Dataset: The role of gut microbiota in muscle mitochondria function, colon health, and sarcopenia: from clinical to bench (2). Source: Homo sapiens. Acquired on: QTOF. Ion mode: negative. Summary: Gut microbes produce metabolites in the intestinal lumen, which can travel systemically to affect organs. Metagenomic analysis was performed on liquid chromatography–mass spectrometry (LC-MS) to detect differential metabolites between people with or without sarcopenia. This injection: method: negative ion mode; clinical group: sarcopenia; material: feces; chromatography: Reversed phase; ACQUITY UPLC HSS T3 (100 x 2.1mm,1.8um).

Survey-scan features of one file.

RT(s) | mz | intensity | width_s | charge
125 | 166.865 | 2.8e2 | 6 | -
125 | 461.159 | 6.2e2 | 5 | -
126 | 554.139 | 1.4e3 | 5 | 1
126 | 181.839 | 3.8e2 | 19 | -
127 | 121.923 | 4.2e2 | 27 | -
127 | 288.155 | 2.4e2 | 3 | -
128 | 315.166 | 3.0e2 | 3 | -
129 | 168.887 | 1.0e3 | 103 | -
129 | 201.889 | 8.7e2 | 42 | -
129 | 373.172 | 7.6e2 | 4 | -
129 | 186.856 | 3.4e2 | 9 | -
130 | 117.056 | 8.2e2 | 3 | -
130 | 203.056 | 4.5e2 | 5 | -
130 | 232.975 | 4.7e2 | 78 | -
130 | 514.892 | 3.0e2 | 5 | -
130 | 267.940 | 2.8e2 | 8 | -
131 | 316.151 | 5.0e2 | 6 | -
131 | 185.875 | 4.4e2 | 9 | -
131 | 157.863 | 3.8e2 | 8 | -
132 | 216.088 | 1.1e3 | 4 | -
132 | 236.056 | 1.1e3 | 5 | -
132 | 346.161 | 6.9e2 | 4 | -
132 | 245.895 | 4.0e2 | 30 | -
132 | 329.183 | 3.7e2 | 2 | -
132 | 269.113 | 3.4e2 | 2 | -
132 | 302.172 | 4.0e2 | 3 | -
132 | 99.045 | 3.7e2 | 17 | -
132 | 186.883 | 2.9e2 | 9 | -
132 | 227.930 | 2.7e2 | 5 | -
133 | 189.077 | 6.7e2 | 4 | -
133 | 198.907 | 3.6e2 | 10 | -
134 | 279.234 | 2.8e2 | 5 | -
135 | 142.033 | 1.0e3 | 4 | -
135 | 187.061 | 5.2e2 | 6 | -
135 | 186.023 | 7.2e2 | 4 | -
135 | 297.108 | 5.1e2 | 2 | -
135 | 235.109 | 5.0e2 | 3 | -
136 | 251.030 | 6.9e2 | 4 | -
136 | 313.860 | 5.8e2 | 3 | -
136 | 364.871 | 8.3e2 | 3 | -
136 | 132.046 | 7.5e2 | 2 | -
136 | 222.040 | 7.3e2 | 3 | -
136 | 366.869 | 7.2e2 | 3 | -
136 | 135.046 | 6.4e2 | 4 | -
136 | 176.036 | 5.8e2 | 3 | -
136 | 315.857 | 5.7e2 | 3 | -
136 | 285.036 | 5.0e2 | 3 | -
136 | 368.878 | 4.1e2 | 2 | -
136 | 198.005 | 3.5e2 | 4 | -
137 | 117.035 | 1.3e3 | 3 | -
137 | 325.994 | 3.8e2 | 2 | -
137 | 393.892 | 3.7e2 | 9 | -
138 | 214.071 | 3.7e2 | 2 | -
138 | 186.856 | 2.6e2 | 4 | -
138 | 99.009 | 9.1e2 | 4 | -
139 | 138.056 | 8.8e2 | 3 | -
139 | 241.108 | 6.8e2 | 3 | -
139 | 124.041 | 6.5e2 | 3 | -
139 | 94.030 | 4.3e2 | 12 | -
139 | 124.891 | 3.5e2 | 5 | -
139 | 198.907 | 2.6e2 | 2 | -
139 | 227.139 | 5.0e2 | 18 | -
139 | 344.902 | 4.1e2 | 2 | -
139 | 180.830 | 2.7e2 | 4 | -
140 | 195.053 | 1.1e3 | 3 | -
140 | 316.151 | 3.5e2 | 3 | -
140 | 157.863 | 3.3e2 | 6 | -
140 | 227.904 | 3.0e2 | 6 | -
140 | 181.838 | 3.0e2 | 4 | -
140 | 115.040 | 2.7e2 | 5 | -
140 | 119.037 | 2.6e2 | 3 | -
140 | 201.025 | 2.5e2 | 3 | -
141 | 119.948 | 3.1e2 | 11 | -
142 | 216.124 | 1.1e3 | 3 | -
142 | 388.171 | 7.4e2 | 5 | -
142 | 293.114 | 4.5e2 | 3 | -
143 | 116.051 | 1.0e3 | 4 | -
143 | 323.032 | 5.7e2 | 2 | -
143 | 220.846 | 3.2e2 | 2 | -
143 | 288.060 | 3.2e2 | 2 | -
143 | 123.045 | 2.9e2 | 2 | -
144 | 158.061 | 5.0e2 | 2 | -
144 | 117.055 | 4.1e2 | 4 | -
144 | 166.865 | 3.8e2 | 4 | -
144 | 983.990 | 3.1e2 | 7 | -
144 | 331.119 | 3.0e2 | 2 | -
144 | 229.155 | 8.6e2 | 4 | -
144 | 138.056 | 6.9e2 | 2 | -
145 | 255.936 | 7.4e2 | 5 | -
145 | 257.932 | 5.5e2 | 14 | -
145 | 101.060 | 5.2e2 | 4 | -
145 | 83.051 | 3.7e2 | 3 | -
145 | 203.832 | 3.3e2 | 14 | -
145 | 167.035 | 6.3e2 | 3 | -
145 | 85.066 | 3.2e2 | 8 | -
145 | 180.830 | 2.7e2 | 3 | -
145 | 255.050 | 6.7e2 | 3 | -
145 | 281.248 | 3.3e2 | 19 | -
145 | 393.892 | 3.0e2 | 3 | -
146 | 189.076 | 5.9e2 | 2 | -
146 | 187.061 | 3.6e2 | 2 | -
146 | 181.007 | 3.4e2 | 2 | -
147 | 298.057 | 3.8e2 | 3 | -
147 | 210.041 | 6.4e2 | 10 | -
147 | 259.129 | 4.1e2 | 2 | -
147 | 163.040 | 3.1e2 | 4 | -
148 | 185.875 | 2.8e2 | 3 | -
148 | 220.846 | 3.2e2 | 8 | -
149 | 99.046 | 4.8e2 | 3 | -
149 | 158.082 | 4.8e2 | 5 | -
149 | 135.046 | 4.0e2 | 5 | -
149 | 181.051 | 1.1e3 | 3 | -
150 | 227.904 | 3.8e2 | 7 | -
150 | 267.936 | 2.8e2 | 2 | -
151 | 210.900 | 4.1e2 | 24 | -
151 | 173.081 | 2.9e2 | 5 | -
151 | 192.031 | 3.3e2 | 12 | -
152 | 101.061 | 7.8e2 | 6 | -
152 | 203.833 | 3.6e2 | 4 | -
152 | 279.233 | 2.9e2 | 7 | -
153 | 190.054 | 1.2e3 | 3 | -
153 | 245.895 | 4.1e2 | 18 | -
153 | 174.020 | 4.2e2 | 13 | -
153 | 186.856 | 3.3e2 | 10 | -
154 | 181.839 | 3.4e2 | 9 | -
154 | 198.907 | 4.1e2 | 19 | -
155 | 143.071 | 1.4e3 | 8 | -
155 | 387.017 | 5.4e2 | 2 | -
155 | 214.880 | 5.0e2 | 18 | -
155 | 262.094 | 3.5e2 | 2 | -
155 | 119.037 | 2.8e2 | 6 | -
156 | 254.949 | 2.7e2 | 8 | -
156 | 189.076 | 8.3e2 | 4 | -
156 | 223.846 | 6.9e2 | 36 | -
156 | 135.046 | 3.5e2 | 4 | -
156 | 121.030 | 2.7e2 | 4 | -
157 | 183.029 | 6.4e2 | 3 | -
157 | 243.171 | 6.4e2 | 4 | -
157 | 168.007 | 4.8e2 | 2 | -
157 | 514.892 | 3.1e2 | 9 | -
158 | 955.968 | 2.9e2 | 17 | -
158 | 166.866 | 3.7e2 | 12 | -
158 | 363.941 | 2.6e2 | 5 | -
159 | 109.030 | 4.5e2 | 3 | -
159 | 186.884 | 3.4e2 | 6 | -
160 | 245.896 | 4.5e2 | 10 | -
160 | 393.892 | 3.6e2 | 9 | -
160 | 185.874 | 3.2e2 | 7 | -
161 | 167.071 | 4.7e2 | 2 | -
161 | 180.831 | 2.9e2 | 4 | -
161 | 299.962 | 4.4e2 | 2 | -
162 | 317.929 | 1.3e3 | 3 | -
162 | 319.925 | 1.1e3 | 2 | -
162 | 293.150 | 7.4e2 | 3 | -
162 | 458.261 | 7.0e2 | 3 | -
164 | 286.176 | 3.0e2 | 3 | -
164 | 185.874 | 3.0e2 | 6 | -
165 | 316.187 | 9.1e2 | 3 | -
165 | 94.031 | 5.5e2 | 3 | -
165 | 263.031 | 4.2e2 | 2 | -
165 | 203.092 | 4.1e2 | 7 | -
165 | 375.167 | 4.9e2 | 6 | -
165 | 519.185 | 4.5e2 | 2 | -
166 | 259.155 | 8.8e2 | 2 | -
166 | 196.061 | 5.3e2 | 3 | -
166 | 180.831 | 2.8e2 | 9 | -
167 | 181.839 | 4.3e2 | 11 | -
167 | 154.087 | 4.2e2 | 2 | -
167 | 124.891 | 3.4e2 | 7 | -
167 | 241.108 | 7.7e2 | 2 | -
167 | 123.045 | 4.7e2 | 3 | -
167 | 243.051 | 4.6e2 | 3 | -
168 | 199.098 | 5.3e2 | 5 | -
168 | 119.947 | 3.0e2 | 3 | -
168 | 343.198 | 1.2e3 | 4 | -
168 | 365.135 | 4.2e2 | 5 | -
168 | 97.960 | 3.2e2 | 6 | -
170 | 145.051 | 5.8e2 | 3 | -
170 | 486.256 | 4.7e2 | 5 | -
170 | 440.181 | 4.7e2 | 3 | -
170 | 224.056 | 3.9e2 | 3 | -
170 | 243.916 | 3.1e2 | 3 | -
171 | 243.172 | 8.1e2 | 4 | -
171 | 245.896 | 4.2e2 | 5 | -
171 | 214.880 | 3.6e2 | 9 | -
171 | 119.037 | 3.4e2 | 11 | -
171 | 514.891 | 2.3e2 | 5 | -
172 | 300.193 | 4.3e2 | 4 | -
172 | 383.127 | 3.0e2 | 2 | -
172 | 286.177 | 7.9e2 | 4 | -
172 | 555.767 | 7.2e2 | 3 | 2
172 | 519.789 | 4.9e2 | 2 | -
173 | 1040.584 | 6.8e2 | 3 | -
173 | 671.335 | 6.1e2 | 3 | -
173 | 537.777 | 4.9e2 | 3 | -
173 | 538.778 | 3.2e2 | 2 | -
174 | 567.172 | 5.0e2 | 3 | -
174 | 981.016 | 3.9e2 | 108 | -
175 | 232.975 | 4.4e2 | 10 | -
175 | 254.948 | 3.2e2 | 18 | -
175 | 139.873 | 3.1e2 | 12 | -
176 | 215.083 | 7.0e2 | 2 | -
176 | 279.233 | 3.3e2 | 7 | -
176 | 216.033 | 1.0e3 | 3 | -
176 | 185.874 | 2.8e2 | 5 | -
177 | 160.040 | 3.9e2 | 2 | -
177 | 206.046 | 1.1e3 | 3 | -
177 | 181.014 | 4.3e2 | 9 | -
178 | 162.056 | 3.8e2 | 2 | -
178 | 255.936 | 3.4e2 | 5 | -
178 | 214.880 | 3.3e2 | 8 | -
178 | 194.956 | 2.5e2 | 5 | -
178 | 119.018 | 6.9e2 | 3 | -
178 | 279.859 | 5.6e2 | 3 | -
178 | 201.024 | 3.2e2 | 3 | -
178 | 124.891 | 2.7e2 | 4 | -
179 | 236.093 | 6.3e2 | 2 | -
179 | 189.858 | 5.2e2 | 131 | -
179 | 187.098 | 4.7e2 | 59 | -
179 | 172.098 | 5.3e2 | 2 | -
179 | 449.180 | 5.0e2 | 2 | -
179 | 281.248 | 4.2e2 | 23 | -
180 | 243.171 | 1.2e3 | 3 | -
180 | 399.187 | 5.1e2 | 2 | -
180 | 245.895 | 3.8e2 | 29 | -
180 | 119.948 | 2.6e2 | 2 | -
180 | 181.838 | 2.9e2 | 7 | -
181 | 93.035 | 5.5e2 | 4 | -
181 | 137.025 | 5.0e2 | 4 | -
181 | 327.954 | 4.1e2 | 2 | -
181 | 130.943 | 3.3e2 | 5 | -
182 | 268.059 | 1.4e3 | 3 | -
182 | 347.917 | 8.2e2 | 3 | -
182 | 203.093 | 6.4e2 | 2 | -
182 | 325.957 | 5.2e2 | 2 | -
182 | 403.935 | 4.4e2 | 2 | -
182 | 344.045 | 4.2e2 | 2 | -
182 | 341.070 | 4.0e2 | 3 | -
182 | 303.031 | 9.7e2 | 3 | -
182 | 241.041 | 8.9e2 | 3 | -
182 | 82.071 | 6.6e2 | 2 | -
182 | 389.152 | 3.9e2 | 2 | -
183 | 230.103 | 1.2e3 | 4 | -
183 | 244.028 | 1.2e3 | 5 | -
183 | 265.084 | 7.7e2 | 2 | -
183 | 344.182 | 3.5e2 | 2 | -
183 | 243.123 | 4.8e2 | 6 | -
183 | 166.866 | 4.1e2 | 26 | -
183 | 184.880 | 3.7e2 | 4 | -
183 | 144.045 | 2.8e2 | 3 | -
184 | 363.119 | 8.1e2 | 3 | -
184 | 119.947 | 3.7e2 | 11 | -
185 | 181.050 | 4.1e2 | 3 | -
185 | 97.066 | 7.0e2 | 2 | -
186 | 209.046 | 8.5e2 | 4 | -
186 | 217.851 | 4.2e2 | 8 | -
186 | 277.156 | 3.1e2 | 2 | -
186 | 279.232 | 3.4e2 | 5 | -
187 | 311.881 | 1.2e3 | 3 | -
187 | 313.878 | 9.7e2 | 3 | -
187 | 107.051 | 9.0e2 | 3 | -
187 | 109.030 | 6.0e2 | 4 | -
187 | 364.085 | 6.2e2 | 2 | -
187 | 220.062 | 5.0e2 | 6 | -
187 | 983.991 | 2.6e2 | 5 | -
188 | 187.861 | 7.3e2 | 138 | -
190 | 255.088 | 1.2e3 | 3 | -
190 | 413.104 | 5.6e2 | 2 | -
190 | 435.151 | 4.6e2 | 2 | -
190 | 91.056 | 5.3e2 | 4 | -
190 | 955.968 | 3.4e2 | 35 | -
191 | 283.082 | 6.7e2 | 2 | -
191 | 332.081 | 3.9e2 | 6 | -
191 | 376.132 | 6.3e2 | 3 | -
191 | 400.175 | 5.2e2 | 4 | -
192 | 403.151 | 7.6e2 | 3 | -
192 | 201.025 | 2.7e2 | 3 | -
192 | 718.298 | 5.7e2 | 3 | -
192 | 241.118 | 4.9e2 | 2 | -
192 | 184.883 | 4.3e2 | 16 | -
193 | 331.118 | 6.0e2 | 2 | -
193 | 172.098 | 3.9e2 | 2 | -
193 | 268.953 | 2.4e2 | 3 | -
194 | 215.092 | 4.8e2 | 11 | -
194 | 151.087 | 4.0e2 | 4 | -
194 | 173.013 | 3.1e2 | 4 | -
195 | 448.009 | 1.4e3 | 3 | -
195 | 446.012 | 1.3e3 | 3 | -
195 | 231.069 | 1.1e3 | 3 | -
195 | 410.035 | 8.5e2 | 3 | -
195 | 571.344 | 5.1e2 | 3 | -
195 | 186.882 | 2.8e2 | 5 | -
196 | 357.213 | 6.4e2 | 4 | -
196 | 158.847 | 5.1e2 | 169 | -
196 | 254.949 | 3.2e2 | 10 | -
196 | 393.196 | 3.0e2 | 3 | -
196 | 330.203 | 8.3e2 | 5 | -
196 | 203.093 | 8.2e2 | 3 | -
196 | 983.989 | 2.7e2 | 7 | -
197 | 243.081 | 9.0e2 | 2 | -
197 | 981.016 | 4.1e2 | 52 | -
197 | 371.230 | 3.0e2 | 5 | -
197 | 279.233 | 2.8e2 | 4 | -
198 | 514.891 | 2.6e2 | 3 | -
198 | 217.108 | 6.8e2 | 3 | -
198 | 201.025 | 3.2e2 | 5 | -
198 | 129.056 | 2.4e2 | 4 | -
199 | 300.192 | 7.2e2 | 2 | -
199 | 198.907 | 4.4e2 | 19 | -
199 | 217.851 | 3.6e2 | 12 | -
199 | 369.130 | 3.4e2 | 2 | -
200 | 184.884 | 4.5e2 | 15 | -
200 | 143.071 | 1.3e3 | 48 | -
200 | 159.066 | 9.3e2 | 3 | -
200 | 436.218 | 3.8e2 | 3 | -
200 | 185.083 | 2.9e2 | 3 | -
201 | 121.029 | 1.0e3 | 3 | -
201 | 353.171 | 5.0e2 | 3 | -
201 | 173.082 | 3.4e2 | 12 | -
201 | 282.043 | 3.2e2 | 5 | -
201 | 233.043 | 2.8e2 | 2 | -
202 | 277.155 | 8.4e2 | 5 | -
202 | 139.040 | 7.4e2 | 3 | -
202 | 152.035 | 7.0e2 | 2 | -
202 | 93.035 | 6.9e2 | 3 | -
202 | 317.139 | 5.9e2 | 2 | -
202 | 315.875 | 4.7e2 | 2 | -
202 | 257.129 | 6.2e2 | 2 | -
202 | 345.107 | 6.2e2 | 3 | -
202 | 315.123 | 3.0e2 | 4 | -
203 | 221.046 | 1.1e3 | 3 | -
203 | 133.066 | 5.7e2 | 2 | -
204 | 256.821 | 3.1e2 | 11 | -
204 | 319.129 | 5.3e2 | 2 | -
204 | 299.149 | 4.9e2 | 2 | -
204 | 314.208 | 3.9e2 | 3 | -
204 | 173.013 | 3.1e2 | 5 | -
205 | 264.088 | 9.2e2 | 3 | -
205 | 245.895 | 4.2e2 | 22 | -
205 | 585.323 | 3.7e2 | 3 | -
205 | 372.213 | 1.1e3 | 4 | -
206 | 300.192 | 4.2e2 | 3 | -
207 | 230.140 | 8.2e2 | 3 | -
207 | 393.892 | 3.8e2 | 32 | -
207 | 194.955 | 2.6e2 | 4 | -
207 | 182.082 | 9.9e2 | 4 | -
207 | 267.087 | 9.4e2 | 2 | -
207 | 169.051 | 4.9e2 | 2 | -
208 | 125.061 | 4.6e2 | 2 | -
208 | 217.108 | 3.1e2 | 2 | -
208 | 194.928 | 1.1e3 | 101 | -
208 | 229.144 | 4.3e2 | 2 | -
208 | 181.838 | 3.2e2 | 4 | -
209 | 291.989 | 2.9e2 | 5 | -
209 | 247.118 | 7.6e2 | 4 | -
210 | 285.170 | 1.0e3 | 2 | -
210 | 127.077 | 6.0e2 | 7 | -
210 | 288.087 | 4.2e2 | 2 | -
210 | 171.066 | 3.9e2 | 6 | -
210 | 172.098 | 3.9e2 | 2 | -
211 | 258.819 | 3.1e2 | 7 | -
211 | 243.124 | 1.2e3 | 3 | -
211 | 1036.992 | 2.5e2 | 4 | -
212 | 144.045 | 1.2e3 | 3 | -
212 | 232.059 | 1.1e3 | 6 | -
212 | 201.113 | 7.9e2 | 17 | -
212 | 131.038 | 6.1e2 | 2 | -
212 | 116.050 | 3.5e2 | 2 | -
213 | 285.099 | 8.5e2 | 3 | -
213 | 215.092 | 4.9e2 | 4 | -
213 | 175.098 | 4.9e2 | 2 | -
213 | 198.907 | 4.4e2 | 38 | -
213 | 213.964 | 3.3e2 | 3 | -
213 | 268.953 | 2.8e2 | 2 | -
214 | 287.925 | 7.1e2 | 18 | -
214 | 223.098 | 3.2e2 | 2 | -
214 | 285.929 | 1.2e3 | 17 | -
214 | 321.904 | 7.5e2 | 6 | -
215 | 135.046 | 6.4e2 | 3 | -
215 | 342.239 | 3.2e2 | 4 | -
215 | 285.171 | 1.3e3 | 3 | -
215 | 331.888 | 5.4e2 | 2 | -
215 | 323.902 | 5.2e2 | 20 | -
215 | 201.025 | 3.7e2 | 14 | -
216 | 293.915 | 3.6e2 | 2 | -
216 | 254.948 | 3.3e2 | 5 | -
216 | 184.881 | 3.3e2 | 11 | -
216 | 97.960 | 3.3e2 | 7 | -
216 | 253.828 | 3.0e2 | 5 | -
217 | 119.037 | 4.5e2 | 37 | -
217 | 229.107 | 2.8e2 | 4 | -
217 | 269.952 | 7.5e2 | 26 | -
218 | 361.139 | 1.1e3 | 3 | -
218 | 269.914 | 3.3e2 | 14 | -
218 | 217.108 | 6.1e2 | 3 | -
218 | 271.948 | 5.4e2 | 26 | -
218 | 333.098 | 4.0e2 | 2 | -
218 | 329.102 | 3.9e2 | 3 | -
218 | 181.839 | 3.1e2 | 8 | -
218 | 291.988 | 2.7e2 | 4 | -
